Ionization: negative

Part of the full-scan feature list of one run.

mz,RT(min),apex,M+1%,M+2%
713.176,17.14,3.3e1,-,-
1163.867,17.14,2.8e1,-,-
712.497,17.14,2.5e1,-,-
395.261,17.14,2.5e1,-,-
485.279,17.15,5.2e1,-,-
1061.783,17.15,3.1e1,-,-
1143.827,17.15,3.0e1,-,-
725.517,17.15,2.5e1,-,-
721.497,17.15,2.2e1,-,-
263.162,17.15,1.7e1,-,-
1026.806,17.15,1.6e1,-,-
1239.900,17.16,3.4e1,-,-
998.798,17.16,2.8e1,-,-
1310.955,17.16,2.6e1,-,-
789.536,17.16,2.5e1,-,-
655.486,17.17,3.9e1,-,-
761.627,17.17,1.7e1,-,-
1149.853,17.17,5.3e1,-,-
917.677,17.17,4.4e1,-,-
1223.880,17.17,3.8e1,-,-
627.456,17.17,3.6e1,-,-
671.498,17.17,3.4e1,-,-
904.677,17.17,2.9e1,-,-
711.487,17.17,2.8e1,-,-
1235.826,17.17,1.9e1,-,-
1225.868,17.18,4.6e1,-,-
1066.724,17.18,3.3e1,-,-
897.707,17.18,2.6e1,-,-
1181.854,17.18,2.2e1,-,-
293.175,17.18,1.6e1,-,-
1123.831,17.19,4.3e1,-,-
1281.921,17.19,4.1e1,-,-
873.646,17.19,4.0e1,-,-
1701.168,17.19,3.7e1,73,-
1700.202,17.19,3.7e1,-,-
1226.920,17.19,2.5e1,-,-
1071.820,17.19,2.4e1,-,-
1158.826,17.19,2.1e1,-,-
118.903,17.19,1.6e1,-,-
801.578,17.19,1.5e1,-,-
1206.775,17.19,1.4e1,-,-
1211.900,17.20,4.3e1,-,-
982.792,17.20,4.3e1,-,-
1352.982,17.20,4.1e1,69,-
1198.913,17.20,3.2e1,-,-
1298.933,17.20,2.8e1,-,-
964.782,17.20,2.3e1,-,-
1152.851,17.20,2.0e1,-,-
325.188,17.20,2.0e1,-,-
1254.907,17.20,1.8e1,-,-
1020.773,17.21,2.3e1,-,-
900.659,17.21,1.5e1,-,-
1011.802,17.22,4.6e1,-,-
557.389,17.22,4.5e1,-,-
1108.861,17.22,4.3e1,-,-
923.701,17.22,3.0e1,52,-
822.594,17.22,1.8e1,-,-
686.513,17.22,1.5e1,-,-
628.431,17.22,1.3e1,-,-
1175.853,17.23,3.9e1,-,-
1311.958,17.23,2.3e1,-,-
942.738,17.23,1.6e1,-,-
1043.761,17.23,1.5e1,-,-
467.349,17.23,5.5e1,-,-
1162.874,17.23,5.1e1,-,-
929.680,17.23,4.4e1,69,55
807.612,17.23,3.5e1,-,-
1338.992,17.23,3.3e1,-,-
1051.768,17.23,3.2e1,-,-
997.771,17.23,3.0e1,-,-
1061.798,17.23,3.0e1,-,-
1150.862,17.23,2.7e1,-,-
1153.825,17.23,2.3e1,-,-
1142.845,17.24,3.5e1,-,-
1223.854,17.24,3.0e1,-,-
1196.865,17.24,2.5e1,-,-
1057.774,17.24,2.3e1,-,-
125.930,17.24,2.1e1,-,-
1035.782,17.25,4.5e1,-,-
1209.860,17.25,4.5e1,-,-
1145.856,17.25,4.2e1,-,-
1253.887,17.25,2.6e1,-,-
1092.827,17.26,5.1e1,-,-
685.501,17.26,4.9e1,-,-
916.663,17.26,4.5e1,-,-
1337.989,17.26,3.5e1,-,-
1013.788,17.26,3.0e1,-,-
1352.954,17.26,2.9e1,-,-
118.929,17.26,1.3e1,-,-
1103.824,17.27,5.0e1,-,-
997.792,17.27,4.3e1,-,-
1211.884,17.27,4.2e1,-,-
1129.826,17.27,3.9e1,-,-
201.861,17.27,2.4e1,-,-
1008.790,17.27,2.2e1,-,-
760.613,17.27,2.2e1,-,-
1303.904,17.27,2.0e1,-,-
1281.922,17.28,5.0e1,-,-
1048.756,17.28,3.5e1,-,-
1115.833,17.28,3.1e1,-,-
1050.785,17.28,2.9e1,-,-
1309.931,17.28,2.8e1,-,-
102.937,17.28,1.6e1,-,-
169.878,17.28,1.1e1,-,-
1701.205,17.28,3.9e1,-,-
1063.757,17.28,3.7e1,-,-
1255.887,17.28,2.6e1,-,-
713.495,17.28,2.4e1,-,-
1113.841,17.28,2.3e1,-,-
1078.780,17.28,2.1e1,-,-
1076.808,17.28,1.6e1,-,-
144.925,17.29,4.5e1,-,-
1183.836,17.29,2.2e1,-,-
1700.176,17.30,3.6e1,-,-
963.738,17.30,2.7e1,-,-
1301.912,17.30,2.6e1,-,-
725.536,17.30,2.2e1,-,-
835.617,17.30,1.4e1,-,-
1049.775,17.31,3.8e1,-,-
831.613,17.31,3.4e1,-,-
627.430,17.31,2.2e1,-,-
178.845,17.31,1.9e1,-,-
785.430,17.31,1.3e1,-,-
485.280,17.32,5.7e1,-,-
1163.877,17.32,3.2e1,-,-
703.458,17.32,2.9e1,-,-
1077.775,17.32,2.9e1,-,-
986.785,17.32,2.8e1,-,-
913.694,17.32,1.9e1,-,-
871.653,17.32,1.6e1,-,-
1225.875,17.33,4.3e1,-,-
919.678,17.33,3.1e1,-,-
1080.778,17.33,2.1e1,-,-
769.446,17.34,5.6e1,62,-
1241.901,17.34,2.1e1,-,-
1365.991,17.34,1.6e1,-,-
1129.836,17.34,4.7e1,71,-
817.563,17.34,4.1e1,-,-
1177.894,17.34,2.5e1,-,-
1086.797,17.34,2.1e1,-,-
486.289,17.34,1.9e1,-,-
791.593,17.34,1.2e1,-,-
686.514,17.35,1.9e1,-,-
123.902,17.35,1.3e1,-,-
199.851,17.36,4.3e1,-,-
599.370,17.36,3.8e1,-,-
1155.855,17.36,3.3e1,-,-
1066.730,17.36,3.1e1,-,-
1196.874,17.36,3.0e1,-,-
201.857,17.36,2.7e1,-,-
1007.768,17.36,2.4e1,-,-
1023.767,17.36,2.3e1,-,-
1100.838,17.36,2.2e1,-,-
847.626,17.36,2.2e1,-,-
1171.835,17.36,2.0e1,-,-
1022.765,17.36,1.8e1,-,-
1011.791,17.37,4.7e1,-,-
1340.979,17.37,1.6e1,-,-
968.784,17.38,5.5e1,-,-
1283.940,17.38,3.3e1,-,-
1339.018,17.38,3.3e1,-,-
998.799,17.38,2.8e1,-,-
926.226,17.38,2.7e1,-,-
943.703,17.38,2.6e1,-,-
1212.879,17.38,2.3e1,-,-
707.462,17.38,1.3e1,-,-
807.617,17.39,4.3e1,-,-
691.524,17.39,4.2e1,-,-
1013.791,17.39,3.1e1,-,-
1198.915,17.39,2.9e1,-,-
1353.985,17.39,2.1e1,-,-
1155.833,17.39,3.3e1,-,-
885.682,17.39,2.6e1,-,-
1025.784,17.39,1.9e1,-,-
1162.864,17.40,4.9e1,-,-
977.751,17.40,3.8e1,-,-
585.391,17.40,3.5e1,-,-
1268.925,17.40,3.4e1,-,-
929.691,17.40,3.4e1,-,-
1701.174,17.40,3.2e1,-,-
1175.864,17.40,3.1e1,-,-
1309.909,17.40,2.9e1,-,-
1173.825,17.40,2.7e1,-,-
983.801,17.40,2.5e1,-,-
1180.875,17.40,2.1e1,-,-
1270.932,17.40,2.1e1,-,-
135.895,17.40,1.8e1,-,-
995.808,17.40,1.7e1,-,-
904.675,17.40,1.6e1,-,-
701.495,17.40,1.2e1,-,-
1149.839,17.41,5.2e1,-,-
1295.929,17.41,5.0e1,-,-
829.615,17.41,3.9e1,-,-
481.326,17.41,3.5e1,-,-
889.658,17.41,3.4e1,-,-
830.598,17.41,2.9e1,-,-
395.255,17.41,2.6e1,-,-
1191.850,17.41,1.7e1,-,-
846.563,17.41,1.4e1,-,-
1101.830,17.42,5.5e1,-,-
1297.949,17.42,3.7e1,-,-
985.790,17.42,3.5e1,-,-
1339.963,17.42,2.6e1,-,-
897.695,17.42,2.5e1,-,-
1145.850,17.43,5.1e1,-,-
917.677,17.43,4.7e1,-,-
1141.835,17.43,4.1e1,-,-
1049.752,17.43,3.9e1,82,-
1352.990,17.43,3.5e1,-,-
1226.886,17.43,3.4e1,-,-
1283.937,17.43,3.1e1,-,-
1151.855,17.43,2.3e1,-,-
1010.779,17.43,1.7e1,-,-
903.663,17.44,3.9e1,-,-
760.601,17.44,2.8e1,-,-
994.760,17.44,2.7e1,-,-
871.647,17.44,2.3e1,-,-
817.546,17.44,2.0e1,-,-
1136.856,17.45,5.3e1,-,-
968.796,17.45,5.1e1,-,-
909.696,17.45,4.1e1,-,-
759.617,17.45,3.5e1,-,-
1176.867,17.45,3.2e1,-,-
999.784,17.45,2.9e1,-,-
1324.962,17.45,1.8e1,-,-
1268.913,17.45,4.2e1,-,-
1196.893,17.45,2.5e1,-,-
1092.834,17.46,5.1e1,-,-
1210.878,17.46,3.9e1,-,-
1007.753,17.46,3.8e1,-,-
1237.878,17.46,2.9e1,-,-
1077.784,17.46,2.8e1,-,-
1104.857,17.46,2.8e1,-,-
1023.792,17.46,2.2e1,-,-
1282.923,17.47,4.5e1,-,-
994.780,17.47,3.8e1,-,-
1179.828,17.47,3.7e1,-,-
125.927,17.47,2.2e1,-,-
877.646,17.47,1.6e1,-,-
1281.948,17.48,4.1e1,-,-
761.607,17.48,2.8e1,-,-
1009.774,17.48,2.8e1,-,-
1127.863,17.48,2.0e1,-,-
1323.953,17.48,1.8e1,-,-
573.436,17.49,5.5e1,-,-
807.620,17.49,4.3e1,-,-
1118.812,17.49,2.7e1,-,-
686.485,17.49,1.8e1,-,-
1052.752,17.49,1.7e1,-,-
1325.943,17.49,1.6e1,-,-
1146.860,17.50,3.6e1,-,-
1701.205,17.50,3.5e1,-,-
925.231,17.50,2.7e1,-,-
1187.849,17.50,1.4e1,-,-
993.771,17.50,4.3e1,-,-
1302.875,17.50,3.3e1,-,-
1211.907,17.50,3.2e1,-,-
1057.774,17.50,2.9e1,-,-
920.693,17.50,2.7e1,-,-
1071.816,17.50,2.6e1,-,-
890.660,17.50,2.3e1,-,-
1058.732,17.50,1.4e1,-,-
845.602,17.51,5.7e1,-,-
1161.870,17.51,5.0e1,-,-
1338.997,17.51,3.8e1,-,-
1268.941,17.51,2.9e1,-,-
699.504,17.52,5.3e1,-,-
759.612,17.52,3.2e1,-,-
1197.906,17.52,3.0e1,-,-
860.573,17.52,2.6e1,-,-
918.687,17.52,2.3e1,-,-
831.616,17.52,2.2e1,-,-
486.289,17.52,1.9e1,-,-
1209.879,17.53,4.8e1,-,-
1297.901,17.53,3.5e1,-,-
1111.812,17.53,1.9e1,-,-
485.277,17.54,5.2e1,-,-
1048.769,17.54,4.7e1,-,-
711.519,17.54,4.5e1,-,-
1143.859,17.54,3.5e1,-,-
1176.890,17.54,2.3e1,-,-
987.794,17.54,1.7e1,-,-
889.674,17.55,3.5e1,-,-
931.661,17.55,2.7e1,-,-
1142.833,17.55,2.6e1,-,-
1171.856,17.55,2.4e1,-,-
712.504,17.55,2.1e1,-,-
921.682,17.55,1.8e1,-,-
714.521,17.55,1.5e1,-,-
198.862,17.55,1.1e1,-,-
1157.847,17.56,2.9e1,-,-
1233.767,17.56,1.5e1,-,-
1367.017,17.56,1.4e1,-,-
1161.849,17.56,5.1e1,-,-
479.330,17.56,4.9e1,-,-
1019.777,17.56,2.1e1,-,-
1225.907,17.57,3.4e1,-,-
1132.844,17.57,2.8e1,-,-
913.677,17.57,2.4e1,-,-
1151.865,17.57,2.4e1,85,-
1024.783,17.57,1.7e1,-,-
1210.863,17.58,3.9e1,-,-
997.801,17.58,3.4e1,-,-
1195.858,17.58,3.2e1,-,-
923.676,17.58,2.2e1,-,-
1100.794,17.59,2.4e1,-,-
1198.929,17.59,2.3e1,-,-
303.768,17.60,4.6e1,-,-
216.837,17.60,3.8e1,-,-
292.804,17.60,3.6e1,-,-
998.785,17.60,2.0e1,-,-
130.934,17.61,5.1e1,-,-
207.869,17.61,4.5e1,-,-
219.865,17.61,3.5e1,-,-
993.789,17.61,3.3e1,-,-
1131.843,17.61,4.7e1,-,-
216.833,17.61,4.2e1,-,-
1700.192,17.61,3.7e1,-,-
1054.725,17.61,3.4e1,-,-
132.928,17.61,3.3e1,-,-
221.865,17.61,2.7e1,-,-
1295.939,17.61,2.5e1,-,-
1115.817,17.61,2.4e1,-,-
1039.723,17.61,1.8e1,-,-
223.802,17.62,3.0e1,-,-
1153.841,17.62,2.4e1,-,-
325.182,17.62,2.1e1,-,-
691.473,17.63,5.7e1,-,-
485.281,17.63,5.5e1,40,-
125.903,17.63,5.1e1,-,-
999.811,17.63,3.5e1,-,-
1351.926,17.63,1.6e1,-,-
963.771,17.64,3.4e1,-,-
994.798,17.64,2.9e1,-,-
817.573,17.64,2.7e1,-,-
1327.902,17.64,1.8e1,-,-
1052.737,17.64,1.5e1,-,-
752.446,17.64,1.5e1,-,-
1180.836,17.65,2.1e1,-,-
759.598,17.66,5.5e1,-,-
452.330,17.66,4.7e1,-,-
713.508,17.66,3.9e1,-,-
985.796,17.66,3.5e1,-,-
125.932,17.66,3.2e1,-,-
1000.794,17.66,2.7e1,-,-
709.475,17.66,2.4e1,-,-
769.405,17.67,3.9e1,-,-
1048.785,17.67,3.1e1,-,-
1351.974,17.67,3.0e1,-,-
1069.794,17.67,2.8e1,-,-
1253.881,17.67,2.5e1,-,-
768.399,17.67,1.7e1,-,-
1281.912,17.67,4.5e1,-,-
953.769,17.67,3.6e1,-,-
781.615,17.67,3.5e1,-,-
1223.894,17.67,3.3e1,-,-
1012.780,17.67,2.7e1,-,-
861.580,17.67,1.9e1,-,-
1141.860,17.68,4.0e1,-,-
437.346,17.68,3.4e1,-,-
1071.827,17.68,3.2e1,-,-
977.755,17.68,2.8e1,-,-
998.803,17.68,2.5e1,-,-
1130.849,17.69,3.8e1,113,87
1085.806,17.69,3.5e1,-,-
1283.947,17.69,3.3e1,-,-
1338.967,17.69,3.2e1,-,-
1127.855,17.69,3.0e1,-,-
1176.875,17.69,2.3e1,-,-
713.186,17.69,1.7e1,-,-
1324.917,17.69,1.7e1,-,-
1063.750,17.70,5.2e1,76,-
1162.872,17.70,5.1e1,-,-
1108.841,17.70,4.7e1,-,-
1295.939,17.70,3.4e1,-,-
1198.920,17.70,3.2e1,-,-
1177.850,17.70,2.6e1,-,-
1323.953,17.70,2.3e1,-,-
938.647,17.70,2.2e1,-,-
714.498,17.70,1.8e1,-,-
918.676,17.71,5.6e1,-,-
1141.838,17.71,4.7e1,-,-
1143.853,17.71,3.5e1,-,-
1702.174,17.71,3.1e1,-,-
1099.830,17.71,2.9e1,-,-
1013.791,17.71,2.5e1,-,-
1083.795,17.71,2.2e1,-,-
1117.844,17.72,4.8e1,-,-
1150.840,17.72,2.3e1,-,-
1088.792,17.72,2.2e1,-,-
1148.871,17.72,5.8e1,-,-
200.861,17.72,5.4e1,-,-
1102.818,17.72,5.0e1,-,-
1092.845,17.72,4.8e1,-,-
1209.894,17.72,4.4e1,95,89
871.672,17.72,3.2e1,-,-
1195.883,17.72,2.9e1,-,-
889.677,17.73,3.9e1,-,-
1049.763,17.73,3.9e1,-,-
1240.902,17.73,3.1e1,-,-
